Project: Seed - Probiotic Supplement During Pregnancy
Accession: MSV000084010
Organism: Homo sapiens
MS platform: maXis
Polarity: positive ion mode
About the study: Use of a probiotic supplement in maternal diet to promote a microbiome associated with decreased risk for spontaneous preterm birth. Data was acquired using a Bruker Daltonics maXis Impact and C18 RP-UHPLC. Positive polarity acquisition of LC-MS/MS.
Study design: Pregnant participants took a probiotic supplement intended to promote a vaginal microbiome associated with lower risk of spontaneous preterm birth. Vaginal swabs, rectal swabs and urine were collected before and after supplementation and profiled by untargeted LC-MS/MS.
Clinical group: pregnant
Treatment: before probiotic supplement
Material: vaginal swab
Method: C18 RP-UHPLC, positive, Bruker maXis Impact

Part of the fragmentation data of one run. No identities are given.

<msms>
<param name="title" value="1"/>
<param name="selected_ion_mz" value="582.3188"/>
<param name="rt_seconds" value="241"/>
<mz>582.3225</mz>
<intensity>100.0</intensity>
</msms>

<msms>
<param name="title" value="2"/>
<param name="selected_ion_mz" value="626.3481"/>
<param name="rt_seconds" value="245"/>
<mz>626.3467 624.0331 623.0327 559.0189 541.0097 478.9875</mz>
<intensity>21.4 25.2 100.0 4.3 10.2 4.6</intensity>
</msms>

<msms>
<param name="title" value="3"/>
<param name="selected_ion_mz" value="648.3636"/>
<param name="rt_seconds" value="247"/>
<mz>648.3642 338.1120 337.1035 233.0773</mz>
<intensity>100.0 5.1 35.0 5.0</intensity>
</msms>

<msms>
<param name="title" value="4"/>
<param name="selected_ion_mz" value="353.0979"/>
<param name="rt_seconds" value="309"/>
<mz>353.2281 353.0957 353.0509</mz>
<intensity>18.9 100.0 5.4</intensity>
</msms>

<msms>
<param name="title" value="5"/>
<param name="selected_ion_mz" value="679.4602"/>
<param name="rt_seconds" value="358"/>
<mz>679.4632 677.4456 365.1338 357.2014 311.1266 276.8755</mz>
<intensity>100.0 16.4 5.6 5.4 5.2 4.1</intensity>
</msms>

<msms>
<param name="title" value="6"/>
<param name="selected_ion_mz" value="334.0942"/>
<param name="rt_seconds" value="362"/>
<mz>267.0509 249.0415 215.0206 197.0095 178.9993 160.9889 150.0607 149.0571 106.0345 105.0311</mz>
<intensity>4.7 6.5 5.5 15.6 32.2 54.2 10.2 100.0 6.0 74.6</intensity>
</msms>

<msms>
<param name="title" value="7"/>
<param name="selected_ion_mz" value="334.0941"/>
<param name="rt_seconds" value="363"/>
<mz>267.0519 249.0411 215.0207 197.0094 178.9992 160.9888 150.0610 149.0573 106.0347 105.0312 77.0371</mz>
<intensity>4.1 7.5 6.5 19.8 36.4 60.3 10.8 100.0 7.9 94.5 4.4</intensity>
</msms>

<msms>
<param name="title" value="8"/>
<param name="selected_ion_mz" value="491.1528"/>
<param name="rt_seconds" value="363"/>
<mz>476.1102 475.1060 389.0890 372.0830 371.0793 335.0974 334.0944 267.0537 249.0412 197.0096 184.0706 178.9991 160.9888 150.0604 149.0574 105.0312 104.1049</mz>
<intensity>15.9 49.6 5.5 5.1 23.9 9.5 81.3 8.6 12.2 7.3 30.2 17.9 19.5 8.3 100.0 65.0 6.1</intensity>
</msms>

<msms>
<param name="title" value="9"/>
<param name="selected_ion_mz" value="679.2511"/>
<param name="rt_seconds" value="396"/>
<mz>366.1381 365.1357 338.1060 337.1042</mz>
<intensity>22.1 72.6 20.4 100.0</intensity>
</msms>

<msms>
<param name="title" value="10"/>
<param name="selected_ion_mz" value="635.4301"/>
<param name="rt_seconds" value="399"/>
<mz>635.4319 633.4026 632.4250 632.3837 574.4009 573.3950 572.3903 454.3531 365.1365 337.1062 154.0829 142.0844</mz>
<intensity>100.0 12.3 7.9 5.8 6.3 22.5 5.5 11.5 6.7 5.4 15.4 16.2</intensity>
</msms>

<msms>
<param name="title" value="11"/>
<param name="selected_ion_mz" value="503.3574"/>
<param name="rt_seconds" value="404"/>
<mz>503.3587 462.3833 442.3263 441.3200 441.1663 399.1266 381.1190 365.1429 160.9899</mz>
<intensity>100.0 1.2 2.2 11.0 1.2 1.8 3.3 2.1 2.2</intensity>
</msms>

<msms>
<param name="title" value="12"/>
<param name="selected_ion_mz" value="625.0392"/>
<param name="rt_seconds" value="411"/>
<mz>625.0364 623.0363 622.0336 540.0090 477.9912</mz>
<intensity>15.1 18.2 100.0 11.0 4.2</intensity>
</msms>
